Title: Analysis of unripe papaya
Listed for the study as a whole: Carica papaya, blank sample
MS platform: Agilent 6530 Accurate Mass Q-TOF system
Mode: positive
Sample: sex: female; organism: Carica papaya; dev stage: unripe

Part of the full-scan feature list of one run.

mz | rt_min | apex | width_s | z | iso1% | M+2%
445.385 | 37.20 | 1.3e3 | 2 | - | - | -
572.473 | 37.21 | 1.6e3 | 3 | - | - | -
838.637 | 37.21 | 1.5e3 | 1 | - | - | -
726.614 | 37.21 | 1.5e3 | 22 | - | - | -
759.571 | 37.21 | 1.4e3 | 1 | - | - | -
686.554 | 37.22 | 1.3e3 | 1 | - | - | -
634.523 | 37.22 | 1.6e3 | 4 | - | - | -
759.565 | 37.22 | 1.3e3 | 8 | - | - | -
700.568 | 37.22 | 1.3e3 | 9 | - | - | -
572.456 | 37.22 | 1.3e3 | 3 | - | - | -
417.362 | 37.23 | 1.6e3 | 8 | - | - | -
114.091 | 37.23 | 1.5e3 | 4 | - | - | -
427.370 | 37.24 | 2.8e3 | 24 | 1 | 43 | 16
614.463 | 37.25 | 1.3e3 | 5 | - | - | -
130.049 | 37.25 | 2.1e3 | 27 | - | - | -
656.531 | 37.26 | 1.5e3 | 5 | - | - | -
370.309 | 37.28 | 2.9e3 | 6 | - | - | -
172.097 | 37.28 | 2.3e3 | 14 | - | - | -
207.157 | 37.29 | 1.4e3 | 12 | - | - | -
489.394 | 37.31 | 1.7e3 | 38 | - | - | -
433.327 | 37.32 | 1.6e3 | 3 | - | - | -
179.068 | 37.34 | 1.7e3 | 6 | - | - | -
854.608 | 37.34 | 1.5e3 | 12 | - | - | -
338.339 | 37.34 | 1.9e3 | 14 | - | - | -
291.194 | 37.36 | 1.3e3 | 6 | - | - | -
782.561 | 37.36 | 1.3e3 | 10 | - | - | -
613.178 | 37.37 | 3.5e3 | 35 | - | - | -
384.344 | 37.37 | 2.2e3 | 14 | - | - | -
614.461 | 37.37 | 1.3e3 | 9 | - | - | -
340.388 | 37.38 | 2.1e3 | 2 | - | - | -
838.637 | 37.38 | 1.7e3 | 3 | - | - | -
818.656 | 37.39 | 2.3e3 | 24 | 1 | 31 | -
758.567 | 37.41 | 1.8e3 | 11 | 1 | 69 | 45
417.359 | 37.43 | 1.5e3 | 9 | - | - | -
614.178 | 37.44 | 1.8e3 | 25 | - | - | -
684.566 | 37.44 | 1.5e3 | 18 | 1 | 46 | -
839.635 | 37.44 | 1.3e3 | 14 | - | - | -
518.401 | 37.44 | 1.3e3 | 9 | - | - | -
654.598 | 37.44 | 3.2e3 | 26 | - | - | -
433.329 | 37.44 | 2.2e3 | 10 | - | - | -
193.143 | 37.44 | 1.3e3 | 20 | - | - | -
452.345 | 37.44 | 1.3e3 | 2 | - | - | -
663.452 | 37.49 | 1.7e3 | 14 | 1 | 43 | -
291.193 | 37.49 | 1.6e3 | 23 | - | - | -
460.358 | 37.50 | 1.3e3 | 8 | - | - | -
655.599 | 37.51 | 1.6e3 | 18 | - | - | -
657.522 | 37.51 | 1.5e3 | 13 | - | - | -
484.383 | 37.51 | 1.3e3 | 11 | - | - | -
628.374 | 37.51 | 2.2e3 | 27 | - | - | -
172.097 | 37.52 | 2.5e3 | 15 | - | - | -
428.374 | 37.52 | 1.6e3 | 2 | - | - | -
854.611 | 37.52 | 1.6e3 | 19 | 1 | 73 | -
698.578 | 37.53 | 2.4e3 | 21 | - | - | -
838.633 | 37.53 | 1.9e3 | 31 | - | - | -
572.455 | 37.53 | 1.4e3 | 14 | - | - | -
784.588 | 37.53 | 1.4e3 | 16 | - | - | -
782.569 | 37.53 | 1.3e3 | 3 | - | - | -
179.069 | 37.53 | 1.9e3 | 15 | - | - | -
449.330 | 37.54 | 1.4e3 | 11 | - | - | -
782.559 | 37.55 | 1.4e3 | 4 | 1 | 50 | -
433.330 | 37.56 | 2.0e3 | 1 | - | - | -
516.421 | 37.56 | 1.3e3 | 22 | - | - | -
656.519 | 37.56 | 3.2e3 | 13 | - | - | -
427.369 | 37.56 | 2.7e3 | 4 | - | - | -
726.612 | 37.58 | 1.4e3 | 8 | - | - | -
340.380 | 37.59 | 3.1e3 | 13 | - | - | -
656.527 | 37.62 | 2.5e3 | 11 | - | - | -
452.377 | 37.63 | 1.3e3 | 3 | - | - | -
758.570 | 37.63 | 1.4e3 | 4 | - | - | -
432.190 | 37.63 | 1.3e3 | 3 | - | - | -
758.562 | 37.66 | 1.5e3 | 1 | - | - | -
130.050 | 37.68 | 2.0e3 | 24 | - | - | -
758.568 | 37.70 | 1.4e3 | 5 | - | - | -
622.272 | 37.71 | 2.1e3 | 5 | - | - | -
172.096 | 37.71 | 2.0e3 | 5 | - | - | -
622.269 | 37.71 | 1.6e3 | 5 | 1 | 30 | -
663.454 | 37.72 | 1.4e3 | 13 | - | - | -
621.266 | 37.73 | 3.6e3 | 6 | - | - | -
172.098 | 37.73 | 1.8e3 | 1 | - | - | -
340.386 | 37.74 | 2.8e3 | 3 | - | - | -
572.454 | 37.77 | 1.3e3 | 5 | - | - | -
179.069 | 37.77 | 1.5e3 | 16 | - | - | -
122.095 | 37.77 | 1.3e3 | 40 | - | - | -
340.390 | 37.78 | 2.5e3 | 12 | 1 | 28 | -
286.298 | 37.79 | 1.6e3 | 3 | - | - | -
567.578 | 37.83 | 1.3e3 | 5 | - | - | -
286.298 | 37.84 | 1.6e3 | 3 | - | - | -
114.091 | 37.84 | 1.5e3 | 28 | - | - | -
540.529 | 37.86 | 1.9e3 | 6 | - | - | -
230.245 | 37.86 | 1.3e3 | 35 | - | - | -
163.131 | 37.87 | 3.1e3 | 92 | - | - | -
663.457 | 37.88 | 1.3e3 | 10 | - | - | -
540.530 | 37.89 | 2.0e3 | 8 | - | - | -
338.340 | 37.89 | 1.3e3 | 8 | - | - | -
449.330 | 37.89 | 1.4e3 | 20 | - | - | -
427.307 | 37.90 | 1.5e3 | 2 | - | - | -
163.129 | 37.91 | 2.4e3 | 2 | - | - | -
758.564 | 37.91 | 1.5e3 | 13 | - | - | -
762.215 | 37.93 | 1.3e3 | 21 | - | - | -
433.328 | 37.94 | 2.4e3 | 73 | - | - | -
